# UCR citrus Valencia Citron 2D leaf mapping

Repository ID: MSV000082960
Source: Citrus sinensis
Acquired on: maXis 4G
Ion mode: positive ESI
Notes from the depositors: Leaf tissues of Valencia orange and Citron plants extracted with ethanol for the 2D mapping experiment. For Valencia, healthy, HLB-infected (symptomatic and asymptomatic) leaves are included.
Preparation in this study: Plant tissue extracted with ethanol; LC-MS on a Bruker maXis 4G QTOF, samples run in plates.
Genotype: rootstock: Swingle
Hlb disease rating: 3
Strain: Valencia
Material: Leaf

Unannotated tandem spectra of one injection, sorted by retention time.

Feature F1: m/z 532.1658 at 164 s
mz	RelativeIntensity %
152.0710	100
529.2035	42
134.0609	29
127.0388	18
530.2098	16
189.0374	10
153.0717	10
532.1596	7
85.0297	7
213.0448	7
231.0479	7
169.0516	7
415.1723	7
327.0738	6
125.0212	6
97.0268	6
151.0362	5
241.0756	5
105.0213	5
181.0500	5
485.2179	5
273.0615	4
145.0508	4
121.1028	4
135.0659	4
304.0652	4
249.0531	4
303.0704	4
194.0833	4
259.1017	4
223.0637	4
217.0700	4
201.1661	4
199.0580	3
223.0449	3
116.0459	3

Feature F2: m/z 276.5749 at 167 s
mz	RelativeIntensity %
207.0661	100
175.0378	41
222.0481	30
256.0622	26
203.0226	23
265.0657	22
221.0350	18
119.0481	14
231.0548	13
147.0468	13
179.0226	12
124.9902	11
176.0432	9
177.0058	8
161.0126	8
208.0725	7
242.0634	7
175.0106	6
195.0182	6
132.0220	6
219.0199	6
213.0418	5
263.0419	5
158.9992	4
191.0329	4
185.0154	4
148.0516	4
257.0636	4
257.1368	4
234.9485	3
256.1335	3
160.0511	3
203.0693	3
204.0398	3
116.9857	3
149.0265	3

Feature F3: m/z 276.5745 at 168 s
mz	RelativeIntensity %
207.0649	100
256.0620	63
222.0502	55
175.0381	46
203.0213	42
147.0434	36
265.0669	25
143.0023	23
221.0376	23
124.9914	22
161.0140	21
119.0508	19
231.0501	16
208.0684	13
98.9744	11
176.0470	11
179.0208	11
177.0037	11
192.0378	10
219.0216	10
203.0676	10
158.9976	9
223.0495	8
213.0435	7
204.0424	7
257.0677	7
191.0373	6
221.9792	6
227.0385	6
185.0100	6
189.0063	5
233.0253	5
247.0989	5
263.0457	5
232.0527	5
222.0234	5

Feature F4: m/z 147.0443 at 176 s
mz	RelativeIntensity %
147.0423	100
119.0496	12
128.9561	9
141.0535	7
124.0146	6
122.0222	5
122.0598	5
130.0091	5

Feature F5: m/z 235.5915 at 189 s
mz	RelativeIntensity %
185.0952	100
183.0810	57
211.0721	53
210.0625	38
150.0937	31
126.0274	31
127.0304	30
171.0830	27
166.0744	25
186.0941	25
227.0619	24
226.0914	21
143.0844	20
195.1136	20
118.0399	18
120.0771	18
176.0340	18
178.0454	18
179.0637	18
113.1015	18
196.8506	17
202.8212	17
132.0509	16
230.0961	16
177.0586	16
223.0604	16
168.0489	15
185.0509	15
228.0760	15
170.0730	14
199.1417	12
179.1136	12
203.0599	12
212.0831	12
229.0856	11
181.0623	10

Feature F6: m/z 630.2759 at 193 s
mz	RelativeIntensity %
630.2724	100
401.2509	29
213.0884	16
229.0837	14
247.1552	14
131.0528	12
209.0799	11
550.2624	11
627.2342	11
627.2916	11
348.1308	11
219.1138	11
193.0986	10
123.0791	10
224.0959	9
292.1261	9
133.0644	9
166.0309	8
271.0991	8
560.8626	8
237.1665	8
261.1597	8
291.1770	8
181.0850	8
193.0493	8
245.0834	8
317.1730	8
568.2678	8
369.1056	8
220.1159	8
329.1277	8
441.2546	8
540.2717	8
429.2349	7
227.1771	7
301.1178	7

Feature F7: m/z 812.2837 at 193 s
mz	RelativeIntensity %
789.2667	100
807.2726	61
790.2648	30
808.2711	23
224.1034	18
791.2822	13
796.3042	12
729.2507	12
812.2807	11
688.2413	10
553.2419	9
809.3083	9
527.2617	9
545.2752	9
581.2033	8
582.2091	8
242.1163	8
212.9725	7
509.2644	7
732.2410	7
792.2759	7
207.0658	7
437.2033	7
809.2516	7
214.9538	7
687.2313	6
810.3064	6
519.2052	6
554.2457	6
669.2183	6
230.0933	5
397.2050	5
277.1817	5
571.2581	5
469.2242	5
427.2145	5

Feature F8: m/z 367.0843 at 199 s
mz	RelativeIntensity %
203.0696	100
245.0792	34
204.0737	24
273.1078	13
175.0376	12
246.0874	7
282.1182	7
186.1034	6
267.1208	6
334.1054	6
365.1461	6
315.0859	5
98.9748	5
230.0919	5
215.0909	5
187.0394	5
147.0385	5
176.0443	5
273.1397	4
294.1210	4
219.0242	4
203.0387	4
295.0849	4
217.0912	4
354.1477	4
359.6690	4
281.1182	4
125.0617	4
280.1044	4
129.8369	4
358.1158	4
175.0872	4
276.0832	4
358.1650	4
169.0981	4
192.0657	4

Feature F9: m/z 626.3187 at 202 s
mz	RelativeIntensity %
549.2675	100
207.0643	94
489.2516	79
471.2342	66
461.2623	54
425.2332	52
273.0565	47
531.2654	45
443.2442	43
383.2372	40
490.2589	39
183.1147	37
624.3141	37
472.2453	36
463.2950	32
550.2709	31
145.1014	30
315.1571	30
157.1045	29
193.0461	29
109.1074	28
173.0996	28
453.2292	27
281.0474	27
610.3003	26
171.1200	26
245.1129	26
511.2217	26
395.2216	25
467.2389	25
407.2249	25
623.2881	25
208.0620	24
296.0561	24
303.1503	24
211.0722	24

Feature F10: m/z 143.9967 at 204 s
mz	RelativeIntensity %
84.9611	100
120.0199	97
104.0095	85
85.0654	67
121.0295	64
122.0227	52
125.9831	48

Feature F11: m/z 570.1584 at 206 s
mz	RelativeIntensity %
404.0969	100
552.1452	55
177.0315	38
553.1486	27
226.0541	27
275.0511	26
405.0987	21
180.0486	17
147.0440	16
567.2393	16
119.0501	15
306.0739	13
203.0735	9
406.0961	9
130.0507	9
289.0523	9
245.0607	8
152.0534	8
329.0657	7
162.0253	7
291.0560	6
570.1619	6
552.0886	5
568.2330	5
297.1677	5
567.2930	5
307.0832	5
227.0553	4
233.0541	4
165.0911	4
172.0320	4
132.0607	4
554.1425	4
277.0482	4
137.0646	4
179.0372	4

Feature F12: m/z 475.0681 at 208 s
mz	RelativeIntensity %
475.0670	100
203.0695	28
267.0625	11
285.0735	9
175.0437	9
204.0761	6
286.0750	5
472.2381	4
389.0680	3
473.2485	3
126.9999	3
245.0801	3
343.0614	3
371.0538	3
207.1423	2
268.0569	2
161.1004	2
187.0714	2
313.1445	2
136.0393	2
203.1451	2
345.0522	2
459.2799	2
169.0678	2
273.1147	2
226.1001	2
127.0390	2
185.0858	2
207.0654	2
237.8309	2
199.1457	2
377.0355	2
159.9008	2
245.1100	2
291.1726	2
202.0807	2

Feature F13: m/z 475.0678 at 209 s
mz	RelativeIntensity %
475.0668	100
267.0649	21
229.0849	11
459.2743	10
203.0699	10
175.0380	8
473.2304	8
285.0709	5
231.1027	5
157.0993	4
473.1668	4
230.0967	3
223.1431	3
368.1842	3
460.2661	3
171.1211	3
145.1017	3
441.2667	3
279.1255	3
139.0750	3
371.0497	3
185.0780	3
136.0377	3
149.1321	2
177.0492	2
173.0917	2
291.1334	2
316.1140	2
127.0380	2
128.0631	2
355.0699	2
427.2047	2
245.1167	2
396.2975	2
159.1146	2
196.1109	2

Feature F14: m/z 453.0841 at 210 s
mz	RelativeIntensity %
203.0706	100
245.0801	35
288.0868	32
289.0892	14
175.0411	14
204.0735	12
273.0602	9
187.0370	7
451.1440	6
246.0838	5
450.1380	5
205.0817	3
274.0651	3
453.0880	3
290.0986	2
188.0452	2
233.0814	2
217.0791	2
199.0680	2
440.2321	2
435.2401	2
323.0873	1
232.0942	1
450.0818	1
161.0963	1
428.2170	1
402.1824	1
228.0625	1
244.9035	1
259.0449	1
340.1555	1
244.1013	1
426.2238	1
165.0547	1
168.0396	1
222.1480	1

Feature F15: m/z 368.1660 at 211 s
mz	RelativeIntensity %
368.1700	100
359.1594	24
207.0665	22
85.0310	16
163.0381	13
315.0807	13
306.1856	11
175.0395	11
216.1061	11
213.0643	10
293.1429	10
360.1692	10
177.0505	8
271.0648	8
313.1920	8
351.0927	8
237.0289	8
105.1389	8
234.1297	8
122.0720	7
119.0522	7
236.1004	7
127.0687	7
286.0294	7
304.1042	7
339.1434	7
358.1523	7
259.0453	6
305.0414	6
324.1629	6
336.1106	6
129.0710	6
245.0854	6
278.1082	6
194.0318	6
211.1323	6

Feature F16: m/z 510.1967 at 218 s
mz	RelativeIntensity %
176.0724	100
289.0522	86
261.1131	68
244.1339	68
243.1026	33
262.1430	33
188.0713	32
226.1241	31
189.0513	22
262.1118	20
510.1974	18
177.0730	13
245.0842	13
231.1018	12
148.0741	11
146.0613	11
245.1361	11
190.0616	9
263.1422	9
159.0412	8
507.2023	8
494.1378	7
128.0644	7
251.0744	6
281.0755	6
376.6611	6
160.0808	6
388.1326	5
493.1441	5
203.1756	5
207.0604	5
227.1216	5
245.0128	5
507.2597	5
290.0501	5
85.0292	5

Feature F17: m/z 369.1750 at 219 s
mz	RelativeIntensity %
369.1727	100
85.0295	42
360.1655	26
367.1529	24
241.0865	20
336.1607	17
360.6738	17
232.1120	15
267.1222	15
367.2100	14
350.1689	14
167.0795	14
312.2118	14
97.0681	13
259.1068	13
122.1011	12
313.1195	11
286.1347	11
359.1628	11
159.1185	11
259.0519	10
175.1148	9
255.1022	9
279.1429	9
97.0561	9
218.1213	9
334.2687	9
351.1485	9
119.0845	9
149.0244	9
176.0141	9
247.1232	8
144.0919	8
173.0791	8
243.1109	8
91.0396	8

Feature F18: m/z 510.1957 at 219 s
mz	RelativeIntensity %
245.0835	100
176.0717	70
244.1334	50
289.0508	33
261.1152	31
226.1237	31
493.1318	28
243.1024	24
262.1417	15
146.0620	13
189.0516	13
188.0683	12
261.0831	12
290.0529	11
244.1015	10
160.0794	9
191.0644	9
231.1020	9
97.0663	8
282.0829	8
510.1941	8
185.1011	8
221.0803	7
495.1520	7
367.0470	6
229.0903	6
242.0796	6
381.1282	6
259.0930	6
105.0163	6
415.0710	6
507.2148	6
454.6787	6
148.0706	5
177.0758	5
206.0813	5

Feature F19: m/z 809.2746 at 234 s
mz	RelativeIntensity %
176.0716	100
224.1087	40
568.1639	27
809.2717	26
805.3591	18
189.0954	17
242.1191	16
213.0929	14
177.0559	13
806.3624	13
149.0964	12
225.1093	12
699.8093	12
175.0329	11
177.0733	11
134.0626	10
203.0691	10
207.0637	10
235.0963	10
573.2546	10
807.3324	10
325.1067	10
467.3114	10
243.1211	9
395.1595	9
489.3513	9
284.0860	9
807.2714	9
119.0845	9
279.0491	9
566.1537	9
147.1221	8
148.1663	8
219.0691	8
282.0609	8
806.2775	8

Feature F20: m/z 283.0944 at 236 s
mz	RelativeIntensity %
156.0798	100
283.0911	52
198.0893	42
268.1371	37
213.0429	20
240.1403	19
170.0612	14
265.0046	13
182.0931	12
250.1209	10
203.0663	10
201.0967	10
181.0877	9
214.0475	9
217.0002	9
154.0622	8
220.1080	8
172.0779	8
180.1169	8
226.1327	8
158.9994	8
186.0944	8
228.1061	8
184.0793	7
259.1234	7
191.0272	7
237.1089	7
281.0775	7
147.1148	7
203.1480	7
85.0265	7
171.0257	7
144.0444	6
197.1342	6
225.1269	6
262.9593	6

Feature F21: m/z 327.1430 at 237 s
mz	RelativeIntensity %
327.1451	100
297.1125	13
271.0958	12
223.0900	11
225.0960	10
285.1123	8
325.2041	7
243.0567	6
224.1008	6
175.1513	5
284.1334	5
241.0528	5
293.2337	5
163.0712	5
167.0252	5
179.0838	5
299.2386	5
169.1004	4
300.1245	4
165.0875	4
115.0767	4
187.1524	4
222.1248	4
259.0866	4
147.0369	4
134.0604	4
142.0800	4
228.1179	4
231.0649	4
275.1129	4
147.1184	4
175.0458	4
182.0739	4
306.0787	4
93.0708	3
137.0620	3

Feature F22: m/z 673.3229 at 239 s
mz	RelativeIntensity %
179.0458	100
533.2326	98
465.3051	86
385.1300	72
169.1035	66
308.0948	60
347.2201	56
429.2331	55
147.1155	42
195.1200	41
239.1370	41
534.2368	41
243.1345	41
336.1020	41
670.2379	38
133.1000	36
201.0637	36
223.1471	34
199.1475	33
429.2823	33
237.1556	32
296.1192	32
161.0614	31
283.1675	31
615.8627	31
197.0633	30
326.2228	30
186.1402	29
219.1436	29
134.0558	28
209.1295	28
257.1389	28
231.0806	27
265.1960	27
401.2356	27
427.1669	27

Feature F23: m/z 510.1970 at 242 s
mz	RelativeIntensity %
262.1430	100
188.0715	41
244.1301	31
289.0520	30
176.0705	19
507.2141	11
177.0717	11
263.0842	9
189.0732	9
161.1323	9
269.0847	9
283.0910	9
508.2383	8
495.1406	8
273.1596	8
148.0766	7
267.1194	7
312.2284	7
226.1317	7
195.0802	7
227.0132	7
417.0573	7
159.1156	7
308.1973	7
381.1223	7
461.0910	6
473.1436	6
508.6638	6
227.1187	6
384.1722	6
471.2171	6
85.0266	6
127.0421	6
359.6657	6
315.0674	6
450.6672	6

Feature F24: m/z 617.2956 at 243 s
mz	RelativeIntensity %
213.0905	100
375.1416	21
214.0935	14
195.0829	9
185.0965	5
157.0678	3
354.1046	3
144.0544	3
197.0631	3
207.0688	3
207.0181	3
357.1332	3
167.0844	3
417.2280	3
375.0863	3
376.1430	2
159.0835	2
369.1154	2
303.0434	2
617.2889	2
171.1189	2
213.0393	2
431.1453	2
370.1210	2
198.0684	2
215.1053	2
231.0973	2
512.1516	2
146.0646	2
274.8999	2
287.0883	2
444.0791	2
377.1686	2
451.1852	2
614.2206	2
109.0282	2

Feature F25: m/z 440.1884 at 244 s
mz	RelativeIntensity %
440.1882	100
85.0275	9
127.0389	6
161.1337	5
145.0532	3
259.1021	3
232.1246	3
219.0146	3
229.0629	3
391.1036	3
357.1156	3
314.1171	3
398.6530	3
140.9581	3
287.1535	3
259.0445	2
427.1994	2
375.1977	2
395.2700	2
437.9382	2
86.0305	2
101.0164	2
167.0705	2
291.1518	2
414.2092	2
293.1113	2
350.1525	2
382.9314	2
201.0563	2
215.0291	2
288.1956	2
120.0611	2
205.0232	2
307.1395	2
313.0710	2
323.1721	2

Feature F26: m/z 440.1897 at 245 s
mz	RelativeIntensity %
440.1893	100
145.0489	13
135.0835	13
300.1182	10
217.1086	10
350.1574	10
85.0282	9
165.0545	9
309.1332	7
359.6732	7
320.1523	7
229.0785	7
337.1971	7
377.2099	7
390.1682	6
414.1758	6
176.9729	6
267.0677	6
394.0965	6
187.0543	6
349.1603	6
161.1311	6
273.0968	6
350.6510	6
398.6687	6
199.1447	5
243.0626	5
211.1120	5
272.0659	5
192.0637	5
274.1771	5
276.1133	5
329.1658	5
384.0739	5
180.0137	5
267.0416	5

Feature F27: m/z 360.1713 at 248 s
mz	RelativeIntensity %
351.1649	100
360.1711	47
351.6698	25
121.1032	13
237.0263	12
258.1205	11
267.1274	11
329.6705	10
275.9467	8
352.1718	7
295.6795	6
342.1559	6
121.0670	6
159.1192	6
248.1458	6
340.1097	5
276.1328	5
321.0873	5
349.0866	5
263.0949	5
282.1295	5
288.1245	5
138.0955	4
350.9413	4
207.0601	4
358.1523	4
213.1694	4
284.0899	4
329.1716	4
355.1578	4
169.0108	4
257.1459	4
336.1629	4
85.0284	4
193.1481	4
208.0663	4

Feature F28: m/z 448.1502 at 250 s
mz	RelativeIntensity %
396.1445	100
426.1530	72
426.6555	31
324.1263	24
279.0431	23
237.0310	18
177.0080	16
158.9996	15
219.0121	14
261.0339	14
397.1535	14
170.9993	14
127.0415	13
207.0175	12
306.1078	12
426.0928	11
269.1142	11
333.1230	10
345.1331	10
189.0029	10
387.1402	10
201.0089	9
315.1173	9
145.0579	9
218.1230	9
202.0135	8
367.1251	8
233.0302	8
245.1389	8
427.1758	8
225.0926	8
263.1462	8
279.0083	8
95.0524	8
418.1466	8
396.6921	8

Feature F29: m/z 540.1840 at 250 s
mz	RelativeIntensity %
540.1844	100
317.0837	18
318.0848	5
519.0049	2
477.2771	2
507.4830	2
537.3035	2
538.1951	2
224.1094	2
212.1114	2
355.2300	2
281.0715	1
417.2689	1
173.1290	1
147.1158	1
194.0446	1
537.2263	1
276.1911	1
489.5002	1
494.1327	1
175.1466	1
231.0736	1
316.9514	1
145.1016	1
233.0821	1
323.1485	1
478.2799	1
223.1404	1
268.0991	1
241.0841	1
95.0876	1
382.7707	1
395.2598	1
171.0788	1
247.1083	1
264.1028	1

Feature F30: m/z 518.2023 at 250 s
mz	RelativeIntensity %
224.1061	100
242.1187	61
105.0335	36
225.1107	15
243.1196	8
242.0909	5
459.2760	5
518.2017	4
106.0378	4
242.0656	4
95.0507	3
515.3025	3
259.0973	3
149.0950	2
151.1128	2
429.4209	2
440.2274	2
139.1073	2
424.6809	2
161.1364	2
281.0642	2
133.0500	2
226.1152	2
441.2592	2
162.1433	2
109.1001	2
141.0502	2
184.0745	2
223.9721	2
437.0703	2
147.0751	2
168.0715	2
202.0416	2
217.1515	2
314.9475	2
192.0225	2

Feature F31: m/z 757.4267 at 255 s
mz	RelativeIntensity %
757.4288	100
373.1892	38
626.3559	30
173.0964	26
245.1291	23
119.0841	22
457.6710	22
203.0754	20
644.3417	20
256.1795	20
105.0366	19
149.1397	18
380.2628	18
645.3400	18
276.1265	18
341.0522	18
99.0447	17
711.2931	17
255.1818	17
487.2442	17
753.2511	17
248.1847	17
655.2806	17
442.3049	16
453.2755	16
193.0508	16
237.1271	16
242.1498	16
754.2910	16
201.0889	15
217.9902	15
295.1345	15
353.1130	15
512.1305	15
557.1168	15
559.2853	15

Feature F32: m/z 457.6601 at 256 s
mz	RelativeIntensity %
457.6618	100
224.1082	23
244.9977	20
337.0858	19
105.0319	19
329.0171	17
346.0859	15
225.0334	12
435.2298	12
97.0285	11
203.0704	10
268.9991	10
208.9806	10
443.1532	9
219.0141	9
119.0854	8
442.1262	8
234.0381	8
222.0562	8
202.9764	8
147.1162	8
281.1068	8
198.0308	7
149.1298	7
283.0906	7
347.0378	7
406.6516	7
99.0452	7
242.1172	7
307.0903	6
226.9884	6
263.0092	6
408.1615	6
286.0817	6
389.2110	6
351.2090	6

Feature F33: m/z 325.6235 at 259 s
mz	RelativeIntensity %
291.0973	100
251.0936	35
282.0914	26
116.0023	24
269.1016	21
216.0727	20
241.0518	16
285.1054	16
271.0977	15
297.1102	15
161.0645	14
273.0938	13
187.1452	12
205.0866	12
207.0908	12
238.0824	11
260.1003	11
187.0730	11
314.1168	11
198.0491	10
144.9832	10
245.1089	8
291.0602	8
167.0392	8
210.0587	8
201.0474	7
219.0920	7
223.0899	7
79.0568	7
171.1106	7
176.0646	7
184.0606	7
183.1133	7
193.0241	7
231.1243	7
208.0780	7

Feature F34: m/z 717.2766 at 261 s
mz	RelativeIntensity %
717.2723	100
229.0846	28
715.3527	11
467.3031	9
482.2376	9
213.0872	9
715.3206	8
273.0607	8
361.1765	8
611.2611	8
555.2112	8
123.1168	8
613.2680	8
489.2006	7
455.2125	7
295.2146	7
161.0592	6
305.0871	6
469.3200	6
242.1158	6
466.8285	6
134.0635	6
145.0588	6
175.0453	6
191.1021	6
347.0758	6
503.2016	6
418.2701	6
413.2066	5
428.2227	5
480.3259	5
657.2411	5
258.0497	5
461.2255	5
473.1023	5
516.2455	5

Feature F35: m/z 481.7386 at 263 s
mz	RelativeIntensity %
481.7368	100
472.7266	13
473.2296	12
468.2380	6
119.0850	5
467.2376	5
133.1032	4
339.1765	4
319.1211	4
375.1349	4
467.3244	4
428.1611	4
312.1527	3
408.6890	3
411.7250	3
453.2281	3
466.7381	3
381.6758	3
333.6790	3
406.7263	3
229.0638	3
437.0828	3
459.7438	3
232.1315	3
349.1131	3
458.2273	3
419.1452	3
302.1804	3
404.1754	3
286.1500	3
399.1607	3
99.0426	3
465.3099	3
192.0984	2
275.1661	2
395.7097	2

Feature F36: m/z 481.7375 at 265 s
mz	RelativeIntensity %
481.7383	100
467.7340	12
235.1306	11
473.2368	9
472.7264	7
119.9478	6
468.7468	6
167.0686	5
466.7319	5
467.2466	5
411.1981	5
449.2035	5
338.1643	4
362.2083	4
149.0527	4
359.1651	4
465.1756	4
339.1461	4
480.1992	4
206.0985	3
223.1046	3
321.1646	3
375.1639	3
252.0896	3
281.2426	3
371.8062	3
395.1818	3
454.1927	3
251.0702	3
409.7092	3
259.1313	3
169.0901	3
214.0440	3
283.1356	3
480.1289	3
201.1708	3

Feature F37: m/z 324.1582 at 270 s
mz	RelativeIntensity %
324.1552	100
105.0340	98
280.1549	22
220.1334	12
192.1378	12
202.1239	8
106.0375	6
171.0787	6
248.1336	5
160.0782	5
133.0897	4
203.1030	3
306.1475	3
220.0751	3
281.1592	3
116.1554	3
157.0969	3
281.0775	3
148.1019	3
244.9847	3
106.9815	3
186.1022	2
282.0876	2
81.0698	2
93.0682	2
222.0867	2
280.2274	2
140.0572	2
191.0828	2
221.1396	2
238.1031	2
131.0837	2
220.1001	2
277.1863	2
132.0819	2
175.1071	2

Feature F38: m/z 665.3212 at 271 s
mz	RelativeIntensity %
243.0995	100
364.1504	44
365.1591	22
244.1045	20
465.3005	7
213.0906	7
340.1155	6
234.8682	6
662.3330	5
339.1621	5
302.1360	5
337.0988	5
338.1086	5
640.2175	5
647.0958	5
189.0602	5
259.1678	5
353.2251	5
225.1313	5
389.2583	5
483.3071	4
219.0188	4
663.2920	4
474.1270	4
503.3287	4
587.1648	4
300.8278	4
383.0688	4
500.4930	4
156.0779	4
193.0846	4
286.0679	4
293.1484	4
396.2112	4
489.1984	4
502.2448	4

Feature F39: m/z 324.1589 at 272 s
mz	RelativeIntensity %
105.0341	100
324.1619	93
106.0368	24
202.1212	18
280.1523	18
281.0799	14
239.0959	10
301.0932	8
320.0565	8
299.0895	6
304.0897	6
185.1183	6
249.1170	6
165.0155	5
172.0929	5
232.0753	5
127.0264	5
195.1158	5
165.0904	5
225.0808	5
253.1035	5
257.1104	5
289.0394	5
300.8829	5
161.0782	5
222.0487	5
265.1782	5
276.0100	5
285.1104	5
306.1482	4
315.6854	4
187.0838	4
226.1123	4
245.1112	4
132.0811	4
313.0463	4

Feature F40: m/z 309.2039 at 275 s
mz	RelativeIntensity %
309.2039	100
267.0617	19
189.1210	7
285.0699	7
286.0577	5
269.1313	5
121.0889	5
268.2296	4
269.1016	4
107.0877	4
137.0537	4
245.0912	4
287.0750	4
292.0986	4
300.8007	4
156.9921	4
195.1417	4
268.0730	4
121.0745	3
163.1311	3
182.9492	3
273.1362	3
167.1047	3
203.1311	3
216.8731	3
249.1255	3
251.1094	3
263.1786	3
299.1983	3
239.0043	3
307.2017	3
273.1761	3
307.1832	3
263.0794	2
286.6991	2
180.0788	2
